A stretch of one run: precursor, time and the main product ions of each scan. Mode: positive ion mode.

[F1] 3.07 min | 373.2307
{"peaks": [[330.1411,56],[239.0963,71],[224.8987,69],[212.1705,63],[211.1690,999],[194.1567,76],[193.1586,462],[191.1412,82],[175.1478,138],[151.1489,78],[149.1305,60],[145.0806,56],[135.1159,242],[135.0932,67],[133.0993,95],[119.0857,158],[110.1052,71],[109.1010,140]]}

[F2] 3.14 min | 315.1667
{"peaks": [[300.1356,79],[295.1347,130],[267.1709,98],[258.7182,76],[253.0320,85],[235.0947,79],[191.1049,120],[177.0878,111],[172.1374,79],[151.1142,79],[150.0642,133],[149.0589,367],[134.0680,120],[133.0649,582],[108.0496,111],[107.0475,999],[105.0676,130],[105.0328,133]]}

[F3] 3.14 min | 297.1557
{"peaks": [[279.1971,75],[275.2579,172],[258.2515,120],[257.2475,999],[239.2330,175],[220.0766,84],[211.0718,81],[202.1109,81],[186.0960,84],[183.1784,88],[172.0357,75],[166.0749,88],[159.0863,81],[143.0925,81],[137.1351,75],[133.0629,305],[107.0531,104],[101.0617,81]]}

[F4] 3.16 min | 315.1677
{"peaks": [[313.2752,97],[295.1347,83],[280.1595,91],[277.1181,71],[250.0617,77],[237.1143,71],[237.0862,80],[191.1040,168],[177.0905,213],[153.0438,80],[149.0579,248],[134.0685,97],[133.0642,857],[130.0475,131],[129.0647,285],[108.0505,208],[107.0488,999],[104.0552,102]]}

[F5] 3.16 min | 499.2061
{"peaks": [[497.2660,638],[408.2875,701],[380.1584,446],[369.1160,680],[367.6569,489],[343.1004,999],[338.1066,531],[321.1181,468],[283.2714,489],[267.0832,489],[258.0790,659],[247.0668,446],[224.0644,468],[195.1010,510],[189.0613,489],[178.0989,531],[117.0820,446],[99.0448,489]]}

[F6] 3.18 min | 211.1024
{"peaks": [[177.0833,44],[150.0613,116],[149.0590,999],[139.0524,51],[131.0886,41],[105.0339,354],[99.0449,75]]}

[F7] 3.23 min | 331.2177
{"peaks": [[307.9774,209],[306.2702,228],[261.1738,219],[257.1283,200],[227.0744,219],[217.0728,219],[192.1493,181],[182.0475,238],[171.0307,209],[170.0727,200],[169.1201,352],[156.0021,190],[149.1339,190],[149.0902,181],[149.0592,999],[148.0845,200],[137.1320,181],[91.8669,238]]}

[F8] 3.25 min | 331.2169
{"peaks": [[317.2716,207],[299.1448,198],[297.2017,189],[294.1863,198],[279.1931,250],[278.1852,189],[261.1964,189],[259.0736,241],[219.1401,224],[211.0725,207],[195.0984,198],[169.1206,508],[150.0653,189],[149.1296,198],[149.0591,999],[146.1025,189],[124.0474,207],[113.0875,215]]}

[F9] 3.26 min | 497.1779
{"peaks": [[343.0971,103],[314.0953,198],[313.0926,364],[312.2875,95],[297.1465,162],[297.1160,88],[295.0801,345],[279.1398,95],[275.0885,110],[211.0615,92],[209.0808,99],[185.0797,301],[172.0568,92],[169.0468,312],[153.0530,257],[152.0408,213],[151.0396,999],[125.0643,125]]}

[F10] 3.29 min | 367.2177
{"peaks": [[365.1955,323],[365.1345,999],[345.2804,80],[324.0248,83],[321.2679,87],[313.2155,77],[311.1956,73],[309.1639,97],[295.7432,90],[293.1312,80],[267.2653,87],[251.1234,90],[235.1195,80],[223.1013,77],[220.1682,73],[216.0517,70],[133.1045,87],[123.1168,77]]}

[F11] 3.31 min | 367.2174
{"peaks": [[365.1926,251],[365.1356,999],[356.8429,100],[347.2561,100],[309.1743,166],[291.1561,143],[265.1440,239],[253.1588,85],[253.1366,96],[252.1306,162],[251.1224,224],[246.8935,93],[191.1228,93],[175.1398,85],[169.0992,89],[142.0789,96],[119.0783,108],[101.0574,93]]}

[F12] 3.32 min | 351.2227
{"peaks": [[349.1952,999],[349.1052,380],[335.9244,422],[333.2022,394],[327.9376,352],[314.7376,366],[293.1812,352],[293.1412,492],[285.1721,352],[261.1835,408],[244.0683,323],[243.1498,338],[235.1027,380],[232.0719,380],[216.1628,323],[209.0751,352],[200.0980,408],[121.1001,352]]}

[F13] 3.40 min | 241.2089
{"peaks": [[239.2376,182],[239.1261,86],[239.0879,999],[223.0943,83],[220.0891,120],[219.1134,83],[218.0957,157],[215.8764,80],[209.1506,123],[201.1084,139],[200.0875,163],[198.0503,77],[179.1061,86],[163.0779,126],[160.1364,80],[123.0463,80],[106.0399,77],[95.0851,136]]}

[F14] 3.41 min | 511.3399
{"peaks": [[509.2644,216],[507.4114,234],[506.7846,234],[505.7894,306],[505.2942,711],[503.3099,999],[502.8110,855],[489.7085,207],[473.4268,243],[455.3009,252],[445.6968,216],[445.3401,207],[443.0146,234],[397.2398,225],[331.1170,216],[299.1309,243],[247.1216,216],[244.1397,216]]}

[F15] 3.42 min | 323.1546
{"peaks": [[321.1696,684],[303.2881,315],[297.7022,271],[287.1261,228],[285.2777,999],[275.0900,239],[267.2667,576],[243.2428,228],[228.0492,206],[225.0716,206],[203.9638,217],[200.0896,304],[196.0743,293],[168.0538,293],[142.9856,206],[135.0816,206],[109.0978,250],[97.0997,293]]}

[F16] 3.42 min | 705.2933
{"peaks": [[664.6793,82],[617.6722,93],[615.7664,79],[602.1179,96],[595.4626,79],[495.2899,96],[344.1040,114],[343.1005,365],[327.1584,79],[323.1273,76],[307.0815,88],[276.2420,85],[229.0891,114],[199.0580,93],[182.0516,275],[181.0490,999],[153.0535,123],[119.0848,76]]}

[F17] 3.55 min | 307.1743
{"peaks": [[305.1694,362],[290.1347,362],[264.1154,307],[241.9638,318],[213.1247,428],[197.1000,263],[189.1273,406],[187.1099,417],[173.0978,659],[169.0566,406],[162.0237,516],[159.0796,384],[147.0823,318],[133.0683,263],[131.0485,999],[123.0433,318],[108.0537,450],[107.0473,768]]}

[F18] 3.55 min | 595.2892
{"peaks": [[593.3310,157],[409.2026,128],[379.1861,150],[361.1731,157],[350.1736,157],[349.1795,135],[308.1696,186],[307.1694,999],[285.1765,117],[283.1758,164],[221.1414,168],[210.1151,186],[189.1160,109],[188.1041,109],[187.1127,153],[166.0853,146],[133.0864,146],[107.0489,146]]}

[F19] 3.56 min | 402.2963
{"peaks": [[383.1508,999],[373.1555,641],[351.1209,794],[348.2719,794],[336.9489,641],[334.9411,666],[332.7035,819],[331.1206,717],[255.0983,615],[247.0959,819],[246.1474,819],[245.1311,615],[225.1831,973],[217.0865,768],[191.1777,589],[188.0922,589],[144.1051,589],[123.0815,641]]}

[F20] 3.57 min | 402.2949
{"peaks": [[400.2676,999],[384.1436,393],[383.1492,797],[368.2520,321],[351.1214,619],[347.9380,321],[338.9408,345],[286.1296,309],[275.8983,309],[275.0668,381],[263.2599,333],[245.1363,381],[238.0521,321],[217.0847,416],[175.0766,297],[167.0696,416],[157.0567,333],[156.0542,345]]}

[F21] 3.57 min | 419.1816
{"peaks": [[401.1619,322],[383.1452,316],[351.1249,150],[331.1165,156],[266.1062,160],[265.1063,384],[247.0988,176],[236.0980,160],[235.0966,296],[217.0848,530],[205.0858,999],[202.0644,199],[190.0615,465],[173.0593,218],[167.0692,293],[145.0637,195],[117.0683,169],[115.0523,179]]}

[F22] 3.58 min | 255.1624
{"peaks": [[244.1241,422],[239.1639,390],[235.1348,375],[227.1912,390],[224.0794,453],[223.0895,375],[219.2119,343],[207.0961,343],[178.0977,390],[177.1013,375],[170.0493,515],[157.0294,343],[145.1202,343],[137.1296,343],[135.1154,406],[125.0970,343],[103.0767,999],[95.0846,359]]}

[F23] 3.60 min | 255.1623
{"peaks": [[253.1335,851],[245.1068,851],[239.1549,814],[233.0633,851],[217.1696,814],[213.1131,888],[197.9104,777],[195.9129,851],[189.0259,777],[173.1564,851],[153.1325,962],[135.1163,888],[134.0852,814],[117.0864,740],[111.0825,925],[103.0756,740],[101.0634,888],[99.1122,999]]}

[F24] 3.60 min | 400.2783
{"peaks": [[398.2195,701],[358.9454,574],[351.2913,510],[340.1168,489],[330.2639,531],[319.9189,659],[307.0938,489],[239.1605,468],[238.0921,446],[207.0619,446],[204.1228,531],[197.1485,531],[168.0718,489],[144.1028,999],[133.1063,446],[133.0260,468],[129.0728,446],[93.0695,595]]}

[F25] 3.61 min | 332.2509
{"peaks": [[311.2028,258],[298.9488,312],[273.1671,269],[271.0916,215],[237.1176,215],[219.0752,226],[215.0389,226],[191.1035,236],[181.0644,226],[155.1070,226],[150.0603,387],[149.0577,999],[145.0504,301],[143.0712,215],[140.1094,226],[133.0627,215],[129.0751,215],[107.0483,355]]}

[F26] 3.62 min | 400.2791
{"peaks": [[397.2123,568],[383.2656,413],[378.8267,431],[340.2675,448],[339.1246,637],[336.9456,517],[302.9463,413],[268.0820,431],[240.1705,431],[235.1075,482],[223.1312,448],[221.1489,482],[207.0305,465],[203.1441,603],[203.0648,448],[197.1529,999],[166.0906,775],[144.0983,465]]}

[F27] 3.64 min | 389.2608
{"peaks": [[372.2078,342],[369.1297,776],[337.1052,999],[336.9601,421],[327.1245,342],[320.0968,316],[319.0947,460],[305.0885,342],[287.0706,342],[264.0671,316],[262.0743,316],[250.0634,368],[241.0370,302],[232.0810,302],[211.0778,302],[207.0745,316],[202.0744,342],[156.0891,355]]}

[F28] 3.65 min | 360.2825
{"peaks": [[346.9229,242],[334.9377,232],[325.9461,242],[291.1902,333],[283.1895,999],[270.1660,212],[268.1666,202],[245.1504,202],[244.8797,262],[241.1420,212],[221.0630,222],[218.0788,212],[191.1338,212],[163.0737,555],[147.1160,212],[127.0301,202],[105.0322,202],[95.0807,242]]}

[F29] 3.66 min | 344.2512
{"peaks": [[342.2675,146],[341.8387,253],[330.9508,219],[327.8368,152],[319.2650,146],[285.1725,135],[181.0831,135],[181.0510,230],[180.1079,135],[167.1067,140],[164.0810,135],[163.0755,999],[155.1070,157],[155.0724,146],[145.0949,135],[141.1269,253],[123.0838,152],[105.0341,314]]}

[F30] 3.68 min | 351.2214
{"peaks": [[349.1984,999],[349.1609,765],[331.2691,375],[313.9550,328],[313.3002,328],[311.2589,328],[296.0409,312],[235.1056,359],[187.1500,343],[181.0483,297],[161.0585,312],[155.1021,343],[142.0339,484],[141.0925,359],[141.0547,343],[139.0454,297],[129.0683,343],[125.0969,297]]}

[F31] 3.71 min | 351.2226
{"peaks": [[349.1991,999],[333.2807,242],[324.9385,242],[308.1138,232],[308.0824,242],[300.9323,262],[268.0788,252],[260.1180,232],[202.1056,222],[200.0757,272],[193.1346,222],[184.1352,242],[162.1150,262],[132.0876,242],[125.0570,222],[123.0861,252],[107.0847,262],[103.0700,242]]}

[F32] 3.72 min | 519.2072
{"peaks": [[509.2766,714],[507.5059,714],[497.5982,656],[442.2997,771],[433.9974,656],[433.3474,799],[431.0906,742],[429.3092,999],[418.4826,685],[418.1125,656],[416.2973,628],[321.1757,771],[260.0283,742],[250.9590,656],[241.1576,656],[199.1247,742],[189.1573,628],[91.0571,742]]}

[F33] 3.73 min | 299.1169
{"peaks": [[291.2102,260],[278.0659,375],[275.2547,500],[268.0723,270],[263.1653,250],[258.2486,541],[257.2456,999],[243.0755,229],[243.0538,260],[239.2335,468],[237.0534,239],[233.1059,229],[207.1049,229],[191.1009,250],[177.1135,229],[151.0592,270],[109.1000,437],[103.0740,427]]}

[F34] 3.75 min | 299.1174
{"peaks": [[297.1472,461],[279.1381,211],[275.2571,237],[271.0763,129],[263.1954,108],[258.2473,207],[257.2463,999],[247.1310,142],[239.2398,224],[238.0914,194],[237.0887,297],[236.0839,125],[229.0831,116],[225.0733,168],[221.2167,116],[219.0779,181],[211.0557,185],[197.0593,159]]}

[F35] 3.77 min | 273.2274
{"peaks": [[257.2472,121],[256.2165,118],[255.2089,999],[213.1635,118],[201.1607,177],[200.1543,109],[199.1516,109],[174.1362,98],[173.1329,227],[168.9958,76],[161.1299,154],[159.1170,270],[147.1158,154],[135.1145,115],[131.0818,98],[129.0706,90],[123.0816,112],[121.1009,76]]}

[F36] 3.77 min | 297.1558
{"peaks": [[295.1829,198],[279.1348,457],[275.2563,322],[263.1650,142],[261.1296,127],[258.2472,116],[257.2449,999],[251.0997,157],[237.0902,378],[231.0895,94],[223.0779,168],[218.0694,195],[211.0751,243],[209.1153,127],[206.0647,123],[165.0685,131],[103.0764,97],[99.0802,109]]}

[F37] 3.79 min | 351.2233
{"peaks": [[349.2762,219],[349.2013,999],[343.0309,209],[333.2117,209],[333.1609,276],[324.9390,352],[315.1153,238],[312.2631,276],[260.7212,209],[255.2109,266],[243.0941,228],[187.0957,238],[183.0966,219],[163.0784,209],[162.0211,305],[159.0791,209],[155.1046,219],[100.0746,238]]}

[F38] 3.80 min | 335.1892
{"peaks": [[333.2049,949],[333.1640,974],[325.1641,599],[321.2717,524],[316.1642,574],[291.9095,549],[281.1842,599],[279.0779,574],[265.0891,524],[204.1002,549],[203.1696,549],[199.1094,649],[186.0502,549],[167.0685,549],[150.0678,999],[149.0587,724],[124.0159,599],[120.0806,500]]}

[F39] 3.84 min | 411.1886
{"peaks": [[409.2147,88],[396.8638,61],[396.2897,80],[386.2616,69],[359.1077,80],[341.0964,82],[305.0562,104],[287.0455,93],[269.0333,80],[227.1033,64],[218.0888,220],[217.0828,999],[195.1041,74],[177.1083,112],[167.1042,64],[133.0898,58],[109.0979,58],[105.0678,58]]}

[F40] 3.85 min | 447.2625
{"peaks": [[430.2290,268],[401.6707,108],[372.2617,108],[322.1170,100],[270.2167,312],[269.2104,895],[253.2065,144],[252.1998,152],[251.2004,999],[251.1610,180],[233.1909,144],[207.1364,128],[178.1390,92],[143.0880,96],[137.0925,208],[134.0508,92],[128.0630,120],[127.1131,92]]}

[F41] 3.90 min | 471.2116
{"peaks": [[310.1542,138],[309.1477,999],[294.2173,77],[283.2640,116],[278.1522,74],[275.1979,86],[261.1142,169],[241.1607,89],[234.0681,89],[177.1136,74],[174.0682,98],[155.0973,86],[143.0999,70],[143.0833,70],[133.0643,104],[125.0615,77],[124.0763,83],[119.0502,70]]}

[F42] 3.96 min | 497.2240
{"peaks": [[494.9011,74],[494.2467,69],[489.7882,74],[479.2982,72],[439.8737,69],[431.8051,80],[275.2650,69],[262.1137,199],[261.1100,999],[245.0852,72],[243.1500,66],[232.1236,125],[217.1082,90],[213.7931,74],[210.1294,66],[161.1171,72],[133.0861,225],[87.0350,69]]}

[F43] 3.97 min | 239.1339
{"peaks": [[164.0785,178],[163.0753,999],[105.0336,552]]}

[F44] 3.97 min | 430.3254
{"peaks": [[428.2927,591],[413.2485,977],[390.6700,613],[376.9254,636],[324.2580,454],[309.1617,454],[308.1174,454],[261.1098,477],[251.1071,613],[213.0989,431],[203.0798,500],[173.0938,477],[145.0496,999],[144.0981,704],[133.0863,545],[126.0975,591],[123.0442,431],[121.0980,477]]}

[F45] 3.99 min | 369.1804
{"peaks": [[367.2101,118],[351.1620,184],[311.1307,104],[272.2018,184],[271.2076,354],[254.1953,302],[253.1937,999],[214.1655,111],[213.1644,357],[197.1296,215],[183.1168,187],[171.1133,128],[157.1023,187],[155.0862,191],[143.0844,118],[131.0876,128],[129.0701,132],[105.0708,149]]}

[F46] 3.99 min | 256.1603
{"peaks": [[254.2041,52],[240.1535,54],[239.1299,80],[237.1821,52],[234.1088,49],[232.1024,52],[215.0216,49],[187.1692,106],[179.0025,56],[164.0789,113],[163.0746,999],[158.1051,54],[149.1331,52],[147.0727,49],[145.1190,49],[133.0078,61],[121.1042,63],[105.0324,239]]}

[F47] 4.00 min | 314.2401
{"peaks": [[256.1619,249],[255.1586,999],[171.1384,97],[153.1270,176],[144.1006,47]]}

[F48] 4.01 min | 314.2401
{"peaks": [[256.1617,136],[255.1586,999],[171.1369,151],[153.1275,168],[149.0591,88]]}

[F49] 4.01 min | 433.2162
{"peaks": [[430.3178,98],[390.1836,151],[389.6762,76],[389.1780,588],[345.1482,160],[261.1345,76],[245.1402,106],[227.1262,112],[217.1070,288],[173.0810,294],[156.0707,104],[155.0701,999],[130.0777,67],[127.0725,129],[113.0599,395],[111.0428,442],[101.0596,168],[99.0407,104]]}

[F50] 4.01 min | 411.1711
{"peaks": [[352.1677,175],[351.1617,228],[311.1313,117],[272.2063,219],[271.2050,566],[254.1985,255],[253.1951,999],[213.1628,92],[198.1385,92],[197.1352,164],[182.1100,83],[181.0966,100],[157.0967,105],[156.0950,114],[155.0896,80],[143.0867,103],[142.9361,175],[131.0854,89]]}

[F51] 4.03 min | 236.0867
{"peaks": [[230.0864,131],[226.0870,159],[216.0986,170],[214.0605,153],[207.0734,131],[198.0112,142],[192.0888,131],[189.0369,136],[172.0464,136],[163.0743,999],[155.0709,301],[129.0571,125],[119.0849,125],[117.0901,273],[115.0431,153],[114.1259,125],[105.0335,908],[100.9890,148]]}

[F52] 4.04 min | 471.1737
{"peaks": [[445.3237,888],[381.9871,962],[376.0836,851],[345.1183,999],[339.0584,776],[329.1884,888],[295.2268,999],[263.1344,776],[261.1054,925],[259.0993,925],[211.0057,776],[153.0809,851],[143.0690,851],[129.0571,999],[119.0806,851],[117.0650,851],[102.0934,739],[97.0136,962]]}

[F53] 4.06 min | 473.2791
{"peaks": [[471.1606,971],[456.2343,244],[406.0016,153],[361.8482,148],[352.2332,153],[296.2302,306],[295.2280,993],[278.2206,420],[277.2157,999],[261.1075,420],[259.2032,289],[241.1907,153],[239.2287,153],[239.1291,165],[219.1077,153],[161.1344,153],[157.1055,148],[157.0844,148]]}

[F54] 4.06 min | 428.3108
{"peaks": [[414.2095,400],[413.2163,690],[410.2993,418],[408.0232,418],[404.2529,400],[402.9787,436],[385.2659,472],[376.0806,490],[308.1174,400],[294.8963,400],[268.9063,472],[233.1698,472],[227.1304,999],[169.1252,545],[145.0496,418],[135.0817,454],[117.0985,454],[111.0440,418]]}

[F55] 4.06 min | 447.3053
{"peaks": [[434.2026,143],[433.2065,999],[414.2216,58],[413.1434,42],[412.2750,53],[411.2648,74],[325.1142,49],[227.1309,58],[217.1061,62],[210.0884,46],[207.0992,46],[205.0899,53],[173.0755,55],[155.0694,100],[127.0759,65],[113.0581,44],[111.0409,65],[100.0826,44]]}

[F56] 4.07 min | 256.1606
{"peaks": [[239.1315,60],[206.0905,46],[164.0803,92],[163.0745,999],[145.0687,48],[117.0925,60],[106.0360,99],[105.0326,202]]}

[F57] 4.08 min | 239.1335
{"peaks": [[236.1116,40],[236.0841,46],[202.0943,46],[174.0891,48],[164.0782,132],[163.0751,999],[160.9880,60],[147.1137,44],[135.0424,42],[123.0447,70],[106.0366,108],[105.0331,582]]}

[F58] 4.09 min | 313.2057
{"peaks": [[294.2172,456],[272.2551,456],[271.1555,890],[257.1728,716],[255.1519,434],[241.8899,434],[241.1885,477],[219.0695,434],[211.0086,521],[209.1097,434],[204.1088,477],[201.1852,477],[199.0983,500],[195.0458,434],[156.1091,413],[149.0595,999],[128.0630,456],[109.0647,413]]}

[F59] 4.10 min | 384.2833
{"peaks": [[382.2639,166],[382.2130,144],[360.2569,118],[357.9144,122],[326.2157,135],[325.2000,205],[318.8817,113],[310.2568,118],[277.1054,126],[262.2290,113],[247.9070,126],[227.1346,113],[223.1693,999],[207.1739,209],[205.1597,244],[178.1656,105],[144.1013,113],[97.0743,109]]}

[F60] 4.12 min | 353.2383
{"peaks": [[351.2147,999],[336.9494,315],[335.1890,315],[324.9421,355],[290.0377,263],[273.2205,276],[256.2240,302],[255.2105,407],[253.1986,289],[239.0996,263],[197.1227,302],[148.1161,263],[143.0880,263],[134.0324,289],[120.0894,289],[105.0725,276],[99.1183,368],[97.1037,342]]}

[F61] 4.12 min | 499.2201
{"peaks": [[499.2159,999],[484.1943,58],[455.3311,55],[453.3182,58],[377.2227,58],[369.9064,68],[307.1724,55],[261.1085,55],[236.1178,63],[206.7732,55],[197.0892,68],[165.1337,70],[162.0214,55],[160.0384,53],[147.1113,55],[127.1108,53],[113.0580,63],[102.0533,58]]}

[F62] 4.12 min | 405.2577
{"peaks": [[403.2354,96],[388.2435,245],[387.2372,999],[370.2268,108],[369.2276,211],[329.9391,59],[329.8633,66],[319.2581,66],[316.2493,59],[313.2006,76],[305.9192,76],[246.1410,98],[245.1394,263],[227.1285,113],[217.1438,187],[193.1254,59],[189.1143,106],[171.0977,79]]}

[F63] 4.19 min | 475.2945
{"peaks": [[473.7604,103],[460.2570,134],[459.2702,158],[458.2606,229],[416.0135,99],[299.2379,95],[298.2453,197],[297.2411,999],[280.2340,146],[279.2310,908],[227.1286,91],[189.0936,142],[179.0477,119],[161.1293,138],[149.0953,91],[138.1374,95],[123.1183,95],[116.0172,253]]}

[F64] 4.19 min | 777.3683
{"peaks": [[740.1119,676],[696.4142,676],[623.3931,794],[622.5991,676],[620.8392,676],[533.5035,676],[502.8096,676],[434.8760,999],[419.7892,676],[415.0490,647],[366.6862,764],[323.0240,676],[306.1696,794],[226.1230,882],[224.1392,735],[181.0806,705],[177.0923,647],[128.0630,676]]}

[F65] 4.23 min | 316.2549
{"peaks": [[314.2009,110],[303.9089,136],[286.9948,130],[263.1568,162],[259.1760,123],[258.1796,227],[257.2209,123],[257.1745,999],[205.1296,149],[185.9959,149],[165.1234,156],[155.1434,357],[150.0629,143],[149.0606,279],[144.0999,162],[105.0334,299]]}

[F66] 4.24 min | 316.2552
{"peaks": [[314.2968,91],[314.2018,204],[282.7199,96],[280.0053,96],[260.1339,109],[257.1733,999],[248.1605,91],[221.0779,96],[212.1958,174],[155.1421,126],[150.0640,100],[149.0576,395],[147.0726,100],[144.1003,122],[129.0503,91],[123.0463,100],[106.0727,104],[105.0353,187]]}

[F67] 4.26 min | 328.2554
{"peaks": [[304.2932,43],[303.2890,74],[286.2800,78],[285.2779,209],[270.1731,47],[269.1736,369],[227.2223,123],[226.2162,999],[185.1546,52],[167.1398,96],[109.1000,50]]}

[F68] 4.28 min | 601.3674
{"peaks": [[284.1716,148],[283.1688,999],[254.1385,81],[243.1507,92],[232.1292,109],[221.1389,356],[210.1147,89],[199.1256,154],[189.1279,150],[177.1120,475],[168.1045,164],[155.0981,196],[146.0928,87],[133.0854,587],[124.0819,189],[117.0894,78],[107.0490,383],[102.0674,168]]}

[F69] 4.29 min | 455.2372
{"peaks": [[453.2834,999],[428.0949,426],[415.3892,388],[383.1721,518],[382.0298,537],[339.1829,444],[331.1753,407],[307.1932,370],[287.1263,426],[285.2801,648],[283.1700,407],[281.1644,370],[271.0460,444],[246.1446,481],[239.0811,814],[213.0699,444],[185.0428,407],[111.0712,500]]}

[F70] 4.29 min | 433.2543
{"peaks": [[433.2540,145],[431.2419,174],[416.2368,134],[415.2314,729],[413.2202,81],[398.2190,122],[397.2229,165],[354.0948,107],[256.2099,102],[255.2105,247],[246.1380,113],[245.1380,453],[228.1310,90],[227.1272,999],[189.1126,136],[159.1142,84],[135.0771,116],[109.0995,81]]}

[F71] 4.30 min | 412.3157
{"peaks": [[399.1960,302],[395.3087,289],[393.2322,315],[392.2747,329],[345.3879,289],[315.0129,302],[311.0381,315],[291.2000,302],[265.1422,329],[255.1970,289],[249.0759,421],[227.1278,999],[215.1833,381],[163.1240,302],[127.0704,302],[121.1035,355],[119.0849,342],[109.1026,315]]}

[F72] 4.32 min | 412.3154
{"peaks": [[410.2881,999],[397.2758,277],[392.0701,277],[365.3092,301],[363.2023,783],[356.7755,277],[351.2729,301],[336.2380,349],[335.2166,385],[265.1474,265],[226.0541,289],[221.1459,265],[191.0185,265],[180.0787,301],[139.1088,289],[114.1068,265],[108.0931,325],[97.0626,361]]}

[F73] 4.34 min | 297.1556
{"peaks": [[281.0506,52],[277.2112,50],[276.0892,79],[275.2578,110],[274.1177,60],[263.1311,52],[257.2477,219],[251.1016,73],[239.2383,96],[185.0644,52],[177.0940,67],[172.0751,46],[141.1091,44],[139.1134,44],[133.0667,111],[108.0517,63],[107.0487,999],[103.0736,54]]}

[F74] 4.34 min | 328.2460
{"peaks": [[328.2466,999],[303.2939,127],[293.2061,170],[286.2827,112],[285.2794,348],[275.1938,90],[271.1836,123],[270.1788,101],[269.1725,550],[261.1097,94],[239.0626,87],[231.1552,94],[211.1333,109],[201.0780,87],[199.1655,98],[185.1529,116],[167.1458,156],[107.0865,87]]}

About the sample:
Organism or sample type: Homo sapiens
Instrument: maXis
Run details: material: skin swab
Study: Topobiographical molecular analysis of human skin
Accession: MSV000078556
